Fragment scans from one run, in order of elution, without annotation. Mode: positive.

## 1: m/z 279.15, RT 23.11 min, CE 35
[84.94, 2],
[126.92, 3],
[144.91, 17],
[162.79, 31],
[179.96, 100],
[180.98, 4],
[230.45, 6],
[232.84, 3],
[233.03, 3],
[234.79, 12],
[236.88, 5],
[243.89, 4],
[261.08, 5],
[262.01, 97],
[263.09, 11]

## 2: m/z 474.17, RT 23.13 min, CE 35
[327.10, 100],
[328.04, 16],
[345.08, 20],
[346.09, 4],
[456.05, 14],
[456.99, 3]

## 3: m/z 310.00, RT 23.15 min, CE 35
[174.90, 4],
[176.91, 9],
[180.00, 3],
[201.87, 11],
[202.89, 6],
[203.91, 22],
[204.97, 2],
[207.94, 7],
[209.00, 10],
[209.97, 7],
[210.99, 2],
[225.00, 2],
[239.95, 3],
[243.59, 3],
[243.95, 28],
[244.96, 24],
[245.96, 61],
[246.93, 18],
[265.79, 3],
[266.90, 6],
[267.86, 54],
[268.82, 5],
[279.91, 2],
[280.96, 16],
[281.92, 100],
[282.95, 12]

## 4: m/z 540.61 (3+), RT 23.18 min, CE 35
[410.46, 2],
[410.68, 3],
[411.09, 7],
[441.90, 2],
[456.18, 3],
[491.14, 12],
[491.44, 13],
[497.80, 8],
[498.12, 4],
[509.43, 10],
[509.89, 8],
[522.01, 3],
[525.47, 10],
[525.76, 6],
[526.14, 3],
[582.76, 2],
[626.27, 3],
[679.70, 4],
[680.70, 2],
[736.26, 100],
[736.77, 77],
[737.25, 31]

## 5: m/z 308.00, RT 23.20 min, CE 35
[174.88, 17],
[179.99, 4],
[201.93, 34],
[202.86, 2],
[207.91, 10],
[209.00, 11],
[215.90, 4],
[222.89, 4],
[237.74, 4],
[237.94, 4],
[243.93, 100],
[244.88, 30],
[245.88, 3],
[246.05, 3],
[265.83, 74],
[266.82, 7],
[279.91, 94],
[280.88, 9],
[282.00, 2],
[287.57, 3],
[292.21, 3]

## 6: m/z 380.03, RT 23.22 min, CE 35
[131.97, 8],
[245.02, 3],
[273.06, 5],
[309.92, 10],
[310.94, 35],
[311.88, 100],
[312.88, 13],
[333.09, 3]

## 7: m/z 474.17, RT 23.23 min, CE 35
[327.09, 100],
[328.08, 17],
[345.00, 20],
[346.01, 3],
[456.04, 16],
[457.04, 3]

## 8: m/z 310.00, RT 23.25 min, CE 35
[174.93, 4],
[176.95, 7],
[181.92, 2],
[201.84, 10],
[202.91, 7],
[203.90, 17],
[204.86, 3],
[207.94, 7],
[208.94, 9],
[209.95, 6],
[210.83, 3],
[211.04, 4],
[217.95, 3],
[239.82, 2],
[242.00, 3],
[243.91, 31],
[244.92, 15],
[245.95, 51],
[246.98, 16],
[248.01, 2],
[266.80, 7],
[267.84, 46],
[268.70, 4],
[268.95, 6],
[280.96, 12],
[281.92, 100],
[282.90, 10]

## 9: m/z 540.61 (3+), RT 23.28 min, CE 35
[441.96, 3],
[481.90, 3],
[491.05, 11],
[491.40, 15],
[497.67, 3],
[498.12, 2],
[509.59, 10],
[525.50, 9],
[526.14, 3],
[533.18, 2],
[583.19, 3],
[583.56, 2],
[626.23, 3],
[679.78, 4],
[680.26, 5],
[736.31, 100],
[736.72, 70],
[737.17, 29],
[737.73, 6],
[808.32, 2]

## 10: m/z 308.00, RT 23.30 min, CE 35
[105.87, 2],
[174.87, 10],
[175.82, 3],
[180.00, 3],
[201.87, 37],
[202.88, 4],
[208.01, 13],
[209.00, 11],
[215.90, 3],
[222.97, 3],
[237.65, 3],
[237.85, 3],
[243.91, 98],
[244.98, 23],
[265.82, 66],
[266.78, 7],
[279.91, 100],
[280.88, 10],
[281.99, 6],
[286.25, 2],
[288.94, 3],
[290.09, 2]

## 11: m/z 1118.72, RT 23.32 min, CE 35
[509.22, 23],
[665.05, 21],
[682.40, 17],
[741.82, 22],
[778.11, 19],
[859.15, 20],
[864.62, 21],
[880.59, 28],
[892.09, 19],
[920.73, 16],
[938.36, 23],
[943.30, 39],
[948.36, 44],
[966.42, 29],
[978.71, 33],
[987.45, 23],
[1004.50, 18],
[1013.00, 28],
[1026.76, 16],
[1037.77, 26],
[1051.97, 26],
[1060.31, 29],
[1071.89, 16],
[1084.22, 27],
[1090.21, 24],
[1093.30, 54],
[1099.73, 26],
[1101.29, 100]

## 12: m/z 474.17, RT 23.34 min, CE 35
[327.07, 100],
[328.08, 17],
[345.01, 21],
[346.10, 3],
[456.01, 14],
[456.97, 4]

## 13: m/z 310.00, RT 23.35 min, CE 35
[174.83, 3],
[176.77, 10],
[180.04, 4],
[201.92, 14],
[202.95, 7],
[203.94, 27],
[204.86, 3],
[208.02, 8],
[209.04, 10],
[210.03, 9],
[210.26, 4],
[211.05, 7],
[224.89, 3],
[239.86, 3],
[243.99, 36],
[244.96, 27],
[245.99, 80],
[246.93, 20],
[265.75, 4],
[265.95, 4],
[266.87, 7],
[267.89, 62],
[268.89, 9],
[279.96, 3],
[280.95, 13],
[281.87, 100],
[282.92, 12],
[300.87, 3]

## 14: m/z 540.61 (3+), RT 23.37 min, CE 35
[456.22, 2],
[481.89, 3],
[490.91, 5],
[491.26, 14],
[491.60, 9],
[493.13, 2],
[497.59, 7],
[498.22, 3],
[498.35, 2],
[509.45, 7],
[509.81, 7],
[525.48, 5],
[525.82, 5],
[529.15, 2],
[582.62, 2],
[583.07, 3],
[618.76, 2],
[679.79, 4],
[680.27, 5],
[680.81, 2],
[736.35, 100],
[736.73, 74],
[737.23, 33],
[737.81, 6]

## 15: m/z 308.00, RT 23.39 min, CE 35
[174.89, 14],
[179.90, 5],
[201.87, 29],
[202.82, 3],
[207.94, 11],
[208.95, 15],
[222.76, 3],
[223.01, 2],
[237.88, 3],
[243.92, 89],
[244.96, 19],
[245.82, 4],
[246.01, 3],
[265.83, 55],
[266.88, 7],
[279.93, 100],
[281.00, 13],
[291.01, 2]

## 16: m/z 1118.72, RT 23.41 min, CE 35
[380.67, 12],
[510.67, 13],
[656.88, 14],
[676.76, 15],
[680.40, 11],
[810.36, 23],
[811.67, 20],
[837.22, 29],
[886.31, 25],
[915.67, 17],
[924.57, 15],
[985.55, 21],
[1014.94, 15],
[1022.36, 20],
[1042.96, 13],
[1064.26, 18],
[1069.85, 13],
[1075.09, 13],
[1080.91, 11],
[1083.58, 24],
[1087.76, 21],
[1099.09, 31],
[1099.45, 21],
[1100.76, 22],
[1101.18, 85],
[1101.36, 100],
[1101.65, 47],
[1106.51, 44]

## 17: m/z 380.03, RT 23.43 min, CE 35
[309.92, 11],
[310.99, 43],
[311.91, 100],
[312.88, 11]

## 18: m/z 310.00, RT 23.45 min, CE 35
[174.88, 4],
[176.92, 10],
[179.91, 4],
[201.87, 15],
[202.84, 5],
[203.88, 21],
[208.05, 5],
[209.05, 8],
[209.99, 6],
[210.96, 4],
[224.82, 3],
[239.85, 4],
[243.92, 26],
[244.99, 20],
[246.00, 62],
[246.95, 15],
[265.87, 3],
[266.82, 8],
[267.83, 65],
[268.84, 6],
[279.94, 2],
[280.95, 10],
[281.92, 100],
[282.96, 10],
[293.79, 3]

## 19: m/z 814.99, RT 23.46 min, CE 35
[241.92, 11],
[244.00, 3],
[343.87, 17],
[345.92, 16],
[347.93, 3],
[437.91, 86],
[438.92, 16],
[439.89, 100],
[440.90, 9],
[441.85, 21],
[455.45, 6],
[457.18, 3],
[457.54, 9],
[531.98, 13],
[533.91, 13],
[535.90, 4],
[617.01, 7],
[618.94, 7],
[720.91, 3],
[722.86, 4],
[728.13, 3],
[754.40, 4],
[768.86, 3],
[771.96, 3],
[787.86, 3],
[791.06, 3],
[796.36, 3],
[796.57, 5]

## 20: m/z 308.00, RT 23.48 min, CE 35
[174.91, 12],
[180.00, 5],
[201.82, 41],
[202.86, 5],
[208.05, 10],
[209.01, 10],
[215.87, 3],
[222.82, 2],
[222.99, 3],
[237.89, 4],
[243.99, 95],
[245.00, 24],
[265.89, 71],
[266.81, 7],
[279.90, 100],
[280.90, 14],
[298.63, 2]

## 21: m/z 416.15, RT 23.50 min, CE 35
[283.88, 3],
[284.13, 3],
[317.01, 17],
[318.06, 2],
[344.01, 7],
[349.42, 2],
[389.08, 100],
[390.09, 15]

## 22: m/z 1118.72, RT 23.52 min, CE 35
[620.23, 9],
[679.82, 13],
[803.85, 12],
[810.30, 32],
[811.40, 18],
[820.64, 13],
[825.30, 21],
[829.64, 25],
[851.86, 11],
[853.62, 24],
[854.60, 19],
[858.04, 16],
[861.41, 10],
[879.14, 15],
[915.86, 10],
[921.97, 26],
[968.34, 25],
[986.33, 27],
[1049.70, 27],
[1057.00, 16],
[1068.77, 20],
[1070.42, 10],
[1073.03, 11],
[1077.51, 41],
[1098.49, 10],
[1099.05, 22],
[1100.21, 13],
[1101.38, 100]

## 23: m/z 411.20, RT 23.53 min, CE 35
[232.07, 7],
[258.97, 3],
[294.95, 78],
[295.87, 3],
[341.81, 3],
[392.14, 3],
[392.82, 2],
[393.97, 100],
[395.01, 7]

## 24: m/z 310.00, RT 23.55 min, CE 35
[174.96, 7],
[175.90, 2],
[176.90, 6],
[179.91, 3],
[182.05, 3],
[201.90, 13],
[202.86, 5],
[203.91, 21],
[204.95, 2],
[207.97, 5],
[208.98, 8],
[209.97, 6],
[210.99, 4],
[217.85, 2],
[218.99, 2],
[224.88, 3],
[239.83, 3],
[243.91, 27],
[245.02, 17],
[246.00, 61],
[247.02, 18],
[266.84, 6],
[267.90, 60],
[268.89, 6],
[280.99, 12],
[281.90, 100],
[282.90, 11]

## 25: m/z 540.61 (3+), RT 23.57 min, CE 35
[347.06, 8],
[453.86, 2],
[456.18, 2],
[481.83, 3],
[491.28, 20],
[491.83, 6],
[497.47, 3],
[497.73, 6],
[498.22, 3],
[509.54, 13],
[509.90, 6],
[525.42, 8],
[525.86, 5],
[526.21, 3],
[526.47, 2],
[582.50, 3],
[626.21, 2],
[679.77, 5],
[680.29, 4],
[680.80, 2],
[736.37, 100],
[736.71, 85],
[737.26, 26],
[737.80, 6]

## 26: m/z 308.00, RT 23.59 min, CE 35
[174.85, 9],
[179.97, 6],
[201.92, 33],
[202.78, 3],
[208.01, 8],
[209.00, 11],
[210.00, 2],
[215.10, 6],
[216.00, 5],
[222.92, 4],
[237.91, 4],
[243.11, 24],
[244.01, 100],
[245.01, 23],
[245.83, 3],
[245.99, 3],
[265.90, 65],
[266.90, 7],
[279.90, 96],
[280.90, 10],
[288.90, 2]

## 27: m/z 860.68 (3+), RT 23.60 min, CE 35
[596.56, 24],
[640.26, 25],
[684.44, 19],
[684.76, 24],
[728.14, 17],
[728.55, 28],
[772.26, 45],
[772.64, 27],
[816.29, 30],
[816.63, 18],
[827.68, 18],
[893.77, 37],
[894.19, 40],
[894.77, 30],
[959.68, 33],
[959.90, 26],
[960.23, 38],
[960.60, 32],
[1025.74, 71],
[1026.19, 79],
[1026.75, 54],
[1091.78, 82],
[1092.24, 100],
[1092.80, 48],
[1093.34, 25],
[1157.77, 45],
[1158.32, 56],
[1158.78, 48]

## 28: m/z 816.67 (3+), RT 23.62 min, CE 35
[345.94, 17],
[437.91, 46],
[439.91, 85],
[440.81, 16],
[441.89, 27],
[596.51, 24],
[596.72, 16],
[640.61, 18],
[684.19, 18],
[728.64, 19],
[772.71, 26],
[893.82, 36],
[894.24, 27],
[895.00, 19],
[959.92, 61],
[960.22, 62],
[960.78, 32],
[961.31, 18],
[1025.80, 54],
[1026.31, 100],
[1026.75, 39],
[1091.80, 83],
[1092.28, 78],
[1092.76, 44],
[1093.25, 16],
[1157.84, 17],
[1158.20, 21],
[1158.83, 18]

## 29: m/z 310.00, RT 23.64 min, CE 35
[174.89, 7],
[176.73, 7],
[176.90, 7],
[180.04, 4],
[201.97, 11],
[202.95, 5],
[203.91, 26],
[207.89, 4],
[208.13, 4],
[208.95, 10],
[209.91, 5],
[210.07, 5],
[210.97, 6],
[215.95, 3],
[239.89, 3],
[243.22, 3],
[243.57, 3],
[244.00, 35],
[245.01, 20],
[245.99, 78],
[246.92, 17],
[266.87, 8],
[267.83, 59],
[268.65, 4],
[268.90, 7],
[280.89, 11],
[281.91, 100],
[282.92, 13]

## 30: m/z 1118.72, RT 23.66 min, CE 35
[490.27, 68],
[609.07, 39],
[664.88, 30],
[695.06, 49],
[793.94, 38],
[820.85, 55],
[830.66, 97],
[854.78, 34],
[870.91, 37],
[921.33, 41],
[926.76, 44],
[949.40, 44],
[972.19, 70],
[973.61, 39],
[978.63, 47],
[990.00, 73],
[1038.15, 41],
[1047.03, 58],
[1050.45, 31],
[1070.59, 32],
[1077.36, 38],
[1078.18, 100],
[1079.49, 53],
[1099.23, 30],
[1099.51, 38],
[1100.14, 50],
[1101.27, 81],
[1104.86, 78]

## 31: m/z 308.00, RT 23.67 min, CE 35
[174.73, 8],
[174.95, 10],
[179.96, 6],
[201.88, 32],
[202.81, 3],
[203.00, 3],
[207.89, 8],
[208.97, 13],
[215.05, 28],
[216.09, 8],
[216.95, 3],
[219.15, 3],
[222.73, 3],
[237.93, 5],
[243.10, 81],
[243.99, 99],
[245.03, 30],
[246.09, 7],
[257.49, 3],
[261.99, 6],
[262.99, 4],
[265.90, 71],
[266.95, 8],
[279.92, 100],
[280.92, 11],
[281.74, 3],
[288.85, 3],
[297.49, 2]

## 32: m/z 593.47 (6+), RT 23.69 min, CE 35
[364.64, 5],
[428.14, 7],
[484.13, 6],
[553.04, 8],
[553.38, 5],
[563.00, 6],
[566.25, 20],
[566.63, 14],
[571.63, 6],
[581.72, 6],
[582.10, 4],
[641.83, 6],
[643.61, 4],
[650.89, 4],
[651.13, 6],
[651.31, 7],
[659.08, 7],
[659.68, 21],
[660.09, 8],
[660.49, 5],
[663.03, 100],
[663.87, 21],
[664.28, 5],
[681.94, 4],
[707.28, 23],
[707.76, 56],
[708.32, 21],
[708.71, 4]

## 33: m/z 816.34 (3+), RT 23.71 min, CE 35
[345.99, 19],
[437.91, 31],
[439.89, 81],
[440.85, 21],
[441.94, 25],
[596.33, 23],
[684.53, 33],
[728.01, 21],
[728.29, 40],
[772.46, 20],
[772.80, 19],
[893.62, 24],
[893.85, 26],
[894.18, 37],
[894.72, 21],
[959.68, 42],
[960.10, 39],
[960.46, 32],
[960.71, 31],
[1025.77, 86],
[1026.26, 60],
[1026.72, 45],
[1027.00, 23],
[1027.25, 25],
[1091.73, 54],
[1092.33, 100],
[1092.72, 68],
[1093.22, 23]

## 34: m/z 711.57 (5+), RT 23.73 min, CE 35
[637.99, 26],
[641.76, 20],
[650.88, 27],
[651.40, 45],
[659.38, 20],
[663.03, 100],
[663.36, 78],
[663.76, 21],
[664.39, 20],
[682.09, 21],
[684.92, 42],
[685.16, 52],
[685.61, 61],
[686.00, 28],
[695.83, 19],
[699.20, 26],
[824.39, 23],
[828.30, 82],
[828.72, 86],
[829.12, 60],
[942.76, 36],
[943.23, 66],
[943.76, 25],
[944.10, 24],
[944.36, 22],
[955.99, 28],
[956.37, 34],
[1029.55, 22]

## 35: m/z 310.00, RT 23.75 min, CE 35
[174.87, 5],
[176.85, 15],
[179.81, 3],
[182.04, 3],
[201.90, 12],
[203.06, 4],
[203.95, 26],
[205.05, 3],
[207.91, 5],
[208.08, 4],
[209.00, 16],
[209.97, 5],
[210.92, 4],
[224.90, 4],
[240.00, 5],
[243.99, 31],
[245.01, 24],
[246.00, 66],
[247.01, 23],
[247.92, 3],
[265.81, 3],
[266.87, 5],
[267.92, 66],
[268.95, 9],
[269.83, 3],
[280.95, 14],
[281.90, 100],
[282.91, 13]

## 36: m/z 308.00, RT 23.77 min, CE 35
[174.88, 12],
[175.87, 2],
[179.99, 6],
[201.83, 40],
[202.78, 4],
[207.97, 12],
[208.99, 10],
[215.01, 10],
[215.20, 10],
[215.96, 5],
[222.91, 4],
[237.88, 4],
[243.10, 39],
[243.96, 89],
[244.99, 28],
[246.04, 5],
[261.97, 4],
[265.83, 63],
[266.94, 9],
[275.49, 2],
[279.91, 100],
[280.92, 12],
[282.01, 3]

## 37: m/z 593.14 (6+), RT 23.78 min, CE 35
[217.01, 4],
[244.97, 6],
[484.04, 4],
[484.30, 4],
[566.26, 17],
[566.81, 7],
[569.71, 4],
[581.38, 3],
[584.30, 7],
[584.68, 4],
[607.81, 3],
[650.99, 5],
[651.46, 5],
[651.62, 4],
[656.22, 4],
[659.33, 16],
[659.58, 15],
[659.98, 13],
[662.77, 100],
[663.00, 70],
[663.29, 81],
[683.80, 3],
[707.52, 68],
[708.13, 33],
[708.62, 8],
[729.33, 3],
[772.17, 4],
[772.59, 3]

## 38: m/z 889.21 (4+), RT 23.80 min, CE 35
[823.99, 17],
[824.39, 15],
[824.62, 16],
[828.10, 51],
[828.57, 100],
[829.11, 36],
[829.39, 22],
[855.86, 24],
[856.19, 44],
[856.57, 26],
[867.35, 13],
[867.74, 17],
[868.24, 13],
[991.07, 13],
[991.36, 15],
[992.00, 12],
[1023.32, 12],
[1029.09, 42],
[1029.59, 45],
[1030.04, 12],
[1072.92, 19],
[1073.54, 23],
[1073.91, 16],
[1104.18, 19],
[1104.47, 17],
[1136.97, 12],
[1137.19, 17],
[1137.44, 19]

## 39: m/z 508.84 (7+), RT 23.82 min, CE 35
[217.04, 5],
[245.04, 4],
[492.48, 3],
[494.73, 2],
[494.91, 2],
[495.33, 3],
[497.49, 3],
[497.76, 2],
[498.68, 5],
[520.91, 5],
[521.10, 5],
[521.27, 7],
[546.98, 2],
[549.37, 3],
[549.72, 10],
[550.01, 7],
[550.21, 8],
[552.72, 100],
[566.22, 7],
[566.62, 6],
[566.91, 4],
[568.27, 2],
[584.73, 2],
[595.32, 3],
[617.82, 2],
[618.06, 3],
[707.46, 4],
[708.08, 6]

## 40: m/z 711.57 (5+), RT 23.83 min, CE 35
[637.98, 32],
[650.87, 44],
[651.19, 29],
[651.63, 22],
[659.13, 20],
[659.31, 23],
[659.59, 24],
[662.87, 84],
[663.29, 86],
[663.63, 49],
[684.97, 41],
[685.28, 85],
[758.30, 17],
[799.22, 21],
[802.04, 18],
[828.28, 77],
[828.72, 96],
[829.31, 36],
[868.38, 19],
[942.72, 35],
[943.17, 100],
[943.70, 65],
[955.94, 19],
[956.46, 38],
[956.86, 17],
[991.39, 18],
[1029.50, 42],
[1029.98, 21]

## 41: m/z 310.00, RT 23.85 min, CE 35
[174.77, 4],
[174.95, 5],
[176.88, 8],
[179.90, 3],
[181.91, 3],
[182.09, 3],
[201.77, 10],
[202.90, 5],
[203.87, 17],
[204.88, 3],
[207.96, 5],
[208.96, 10],
[210.00, 4],
[210.90, 4],
[217.97, 2],
[224.68, 2],
[239.88, 4],
[243.91, 26],
[245.01, 20],
[245.97, 53],
[246.92, 17],
[265.85, 4],
[266.90, 8],
[267.89, 60],
[268.89, 8],
[280.96, 10],
[281.91, 100],
[282.92, 11]

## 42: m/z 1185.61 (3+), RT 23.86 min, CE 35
[1098.27, 30],
[1098.48, 31],
[1098.76, 22],
[1099.12, 23],
[1099.39, 16],
[1103.76, 38],
[1104.05, 53],
[1104.27, 51],
[1104.64, 100],
[1105.26, 40],
[1105.57, 21],
[1135.46, 16],
[1135.71, 17],
[1137.58, 13],
[1141.23, 42],
[1141.53, 32],
[1141.91, 25],
[1142.36, 23],
[1146.78, 22],
[1147.36, 48],
[1147.75, 39],
[1148.26, 12],
[1301.73, 15],
[1414.31, 22],
[1414.70, 17],
[1415.21, 16],
[1486.30, 16],
[1486.61, 17]

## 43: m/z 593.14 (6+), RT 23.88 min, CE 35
[216.96, 4],
[244.99, 8],
[355.56, 4],
[484.19, 6],
[550.18, 4],
[562.95, 4],
[565.14, 6],
[565.37, 5],
[566.34, 31],
[566.99, 4],
[584.25, 6],
[584.64, 5],
[651.46, 3],
[655.73, 6],
[659.16, 14],
[659.56, 21],
[660.42, 4],
[663.05, 100],
[664.04, 10],
[678.78, 4],
[683.37, 4],
[707.27, 47],
[707.46, 46],
[707.64, 48],
[707.92, 52],
[708.63, 13],
[708.90, 6],
[772.01, 3]

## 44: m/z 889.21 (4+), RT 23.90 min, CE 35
[828.28, 100],
[828.54, 57],
[828.79, 49],
[829.11, 22],
[829.46, 11],
[856.09, 30],
[856.55, 47],
[867.73, 12],
[868.12, 24],
[868.45, 9],
[943.41, 11],
[991.31, 17],
[991.59, 12],
[992.08, 11],
[1029.00, 43],
[1029.50, 31],
[1029.84, 22],
[1030.21, 12],
[1072.86, 20],
[1073.55, 21],
[1073.92, 17],
[1074.17, 14],
[1104.18, 10],
[1104.51, 13],
[1104.73, 15],
[1137.07, 18],
[1137.41, 21],
[1137.89, 13]

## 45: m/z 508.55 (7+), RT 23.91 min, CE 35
[216.92, 5],
[217.09, 5],
[480.77, 7],
[489.18, 6],
[489.88, 5],
[492.22, 5],
[495.13, 9],
[497.44, 4],
[497.71, 6],
[497.90, 6],
[498.14, 4],
[517.54, 5],
[521.08, 15],
[521.33, 7],
[533.07, 5],
[546.69, 5],
[549.63, 7],
[550.35, 5],
[550.55, 5],
[552.64, 100],
[566.18, 17],
[566.45, 11],
[566.90, 6],
[571.22, 6],
[584.39, 5],
[617.87, 7],
[637.60, 7],
[638.21, 4]

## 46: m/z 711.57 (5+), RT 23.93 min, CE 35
[638.18, 17],
[651.35, 33],
[659.34, 19],
[659.59, 20],
[662.95, 100],
[663.33, 64],
[664.05, 19],
[685.24, 60],
[685.82, 18],
[772.29, 18],
[823.94, 23],
[828.11, 64],
[828.31, 58],
[828.63, 64],
[828.98, 53],
[829.35, 17],
[867.77, 16],
[942.80, 27],
[943.09, 55],
[943.34, 54],
[943.71, 35],
[955.93, 20],
[956.23, 17],
[956.48, 16],
[956.87, 16],
[1029.50, 17],
[1029.81, 21],
[1030.13, 16]

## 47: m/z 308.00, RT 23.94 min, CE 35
[105.89, 3],
[174.87, 13],
[179.99, 7],
[201.78, 52],
[202.84, 3],
[207.95, 12],
[208.93, 17],
[210.05, 4],
[214.86, 4],
[215.11, 5],
[215.99, 5],
[222.71, 2],
[237.85, 5],
[239.86, 4],
[243.01, 8],
[243.95, 87],
[244.96, 31],
[245.74, 4],
[265.82, 75],
[266.77, 8],
[279.92, 100],
[280.80, 8],
[281.03, 8],
[282.09, 7],
[288.78, 2]

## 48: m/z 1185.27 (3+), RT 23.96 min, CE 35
[1029.58, 13],
[1098.14, 23],
[1098.37, 21],
[1098.65, 31],
[1099.03, 16],
[1099.33, 13],
[1099.53, 13],
[1103.86, 27],
[1104.36, 100],
[1104.82, 46],
[1105.09, 46],
[1105.82, 12],
[1105.99, 17],
[1135.85, 25],
[1140.82, 17],
[1141.15, 34],
[1141.67, 45],
[1142.22, 18],
[1142.49, 13],
[1147.21, 48],
[1147.49, 42],
[1147.97, 30],
[1413.64, 12],
[1414.22, 24],
[1415.00, 17],
[1485.68, 13],
[1486.25, 16],
[1544.20, 14]

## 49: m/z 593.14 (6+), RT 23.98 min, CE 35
[216.96, 4],
[244.97, 6],
[355.67, 5],
[484.11, 6],
[553.04, 4],
[566.09, 24],
[566.32, 18],
[566.57, 17],
[566.84, 10],
[579.90, 5],
[582.04, 6],
[584.31, 7],
[651.95, 4],
[656.06, 10],
[658.86, 5],
[659.24, 10],
[659.65, 24],
[660.06, 10],
[663.03, 100],
[663.48, 50],
[664.09, 5],
[707.27, 46],
[707.51, 48],
[707.93, 46],
[708.53, 12],
[708.86, 6],
[771.94, 4],
[799.31, 5]

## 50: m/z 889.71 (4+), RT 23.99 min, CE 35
[824.14, 28],
[828.30, 73],
[828.60, 100],
[828.84, 84],
[829.61, 14],
[856.09, 33],
[856.31, 37],
[856.76, 29],
[857.12, 18],
[867.55, 20],
[867.90, 27],
[868.21, 17],
[868.50, 20],
[991.45, 21],
[1028.83, 29],
[1029.10, 32],
[1029.27, 30],
[1029.61, 58],
[1030.13, 20],
[1073.16, 30],
[1073.45, 22],
[1074.03, 23],
[1103.87, 14],
[1104.16, 15],
[1104.95, 14],
[1137.19, 18],
[1137.49, 16],
[1138.01, 21]

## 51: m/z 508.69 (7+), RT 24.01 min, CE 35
[217.02, 4],
[244.96, 2],
[494.73, 3],
[495.11, 6],
[495.86, 3],
[496.12, 2],
[497.43, 3],
[497.75, 3],
[498.42, 3],
[498.77, 4],
[521.14, 10],
[521.63, 2],
[549.77, 13],
[550.11, 8],
[550.36, 5],
[552.73, 100],
[554.01, 2],
[566.21, 8],
[566.64, 6],
[566.94, 3],
[595.19, 4],
[617.97, 3],
[707.55, 5],
[707.86, 3],
[708.09, 4]

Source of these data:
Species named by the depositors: Lotus japonicus
Instrument: LTQ-FT (Thermo Fisher Scientific)
Sample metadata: tissue: leaf; ecotype: B-129; organism: Lotus japonicus
Title: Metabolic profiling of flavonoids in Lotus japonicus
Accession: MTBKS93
